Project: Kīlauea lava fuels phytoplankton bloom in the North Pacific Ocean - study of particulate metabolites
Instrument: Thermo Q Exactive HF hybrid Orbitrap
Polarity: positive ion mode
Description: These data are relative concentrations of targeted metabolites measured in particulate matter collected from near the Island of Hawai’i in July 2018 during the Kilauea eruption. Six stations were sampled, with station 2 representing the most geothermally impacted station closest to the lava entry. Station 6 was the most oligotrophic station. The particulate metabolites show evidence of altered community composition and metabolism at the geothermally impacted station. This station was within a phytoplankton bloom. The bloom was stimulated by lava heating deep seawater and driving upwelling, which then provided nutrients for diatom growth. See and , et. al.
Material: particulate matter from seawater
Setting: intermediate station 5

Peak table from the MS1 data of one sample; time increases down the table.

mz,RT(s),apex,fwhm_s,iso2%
392.8303,844,3.4e4,121,-
103.9559,844,2.5e5,14,-
131.0350,844,3.5e4,4,-
216.0962,845,7.3e4,5,-
111.0206,845,3.2e5,7,-
231.8747,846,1.9e5,323,-
94.5462,847,1.1e5,9,-
91.0296,849,1.5e5,14,-
216.0946,849,6.3e4,9,-
222.6024,850,3.8e4,9,-
216.9397,850,2.4e5,377,-
537.5358,851,5.8e4,16,-
95.0496,851,5.0e4,5,-
94.5466,851,1.1e5,12,-
131.0351,853,3.8e4,16,-
94.5466,855,1.1e5,6,-
95.0495,855,4.9e4,2,-
144.9960,856,3.7e4,8,-
91.0296,857,1.3e5,4,-
536.1659,857,2.3e5,3,26
95.0496,857,4.2e4,3,-
103.9559,858,2.4e5,8,-
111.0206,858,3.1e5,2,-
94.5463,859,1.3e5,6,-
111.0206,860,3.0e5,2,-
94.5466,862,1.2e5,6,-
111.0206,862,3.1e5,3,-
95.0496,864,4.9e4,6,-
111.0206,864,3.3e5,2,-
233.8718,864,1.8e5,339,-
216.0960,864,6.7e4,27,-
91.0296,865,1.4e5,3,-
698.4996,865,3.6e4,3,-
559.5178,865,1.1e5,4,-
94.5459,865,1.0e5,1,-
582.5938,865,8.1e4,4,-
547.4000,867,4.9e4,2,-
95.0496,867,4.7e4,3,-
179.1260,867,3.7e4,42,-
111.0206,868,2.8e5,2,-
